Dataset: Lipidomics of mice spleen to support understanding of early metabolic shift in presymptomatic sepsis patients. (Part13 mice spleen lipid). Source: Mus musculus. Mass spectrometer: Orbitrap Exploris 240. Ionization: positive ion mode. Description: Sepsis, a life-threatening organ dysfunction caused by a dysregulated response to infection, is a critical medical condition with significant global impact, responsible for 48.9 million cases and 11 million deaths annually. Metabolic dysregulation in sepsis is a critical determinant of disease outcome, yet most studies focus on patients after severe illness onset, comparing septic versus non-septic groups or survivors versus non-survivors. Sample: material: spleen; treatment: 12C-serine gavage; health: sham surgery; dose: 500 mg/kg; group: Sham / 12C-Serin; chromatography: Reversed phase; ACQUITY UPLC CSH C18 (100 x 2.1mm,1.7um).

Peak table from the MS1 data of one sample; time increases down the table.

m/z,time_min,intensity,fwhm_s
912.213,9.88,4.7e5,17
864.253,9.88,4.3e5,12
902.137,9.89,2.0e6,10
795.570,9.89,8.6e5,20
692.523,9.89,7.6e5,10
882.160,9.89,3.8e5,12
854.249,9.91,5.4e5,15
1065.134,9.91,4.9e5,9
1072.234,9.92,2.3e6,9
1105.261,9.92,4.0e5,12
815.214,9.93,3.4e6,9
852.250,9.93,2.1e6,45
1100.266,9.93,1.7e6,11
1086.244,9.93,8.4e5,14
878.287,9.93,6.3e5,11
879.286,9.93,6.2e5,11
670.241,9.94,4.0e5,47
938.304,9.99,6.7e5,15
937.306,10.02,8.0e5,14
796.621,10.02,6.5e5,17
1025.177,10.03,4.2e5,11
750.544,10.05,1.0e6,12
760.238,10.06,3.4e6,12
1058.311,10.06,1.9e6,11
763.237,10.06,1.0e6,12
936.305,10.06,8.2e5,16
1047.290,10.06,4.2e5,10
1023.176,10.06,3.9e5,11
1002.247,10.07,2.9e6,12
1031.280,10.07,1.8e6,12
1033.277,10.07,8.6e5,12
939.304,10.07,4.1e5,14
761.239,10.10,2.4e6,12
762.236,10.10,2.0e6,11
764.234,10.10,4.8e5,12
1046.289,10.11,6.9e5,12
1030.280,10.12,2.4e6,14
1032.278,10.12,1.4e6,12
954.284,10.12,5.3e5,10
768.555,10.12,3.9e5,10
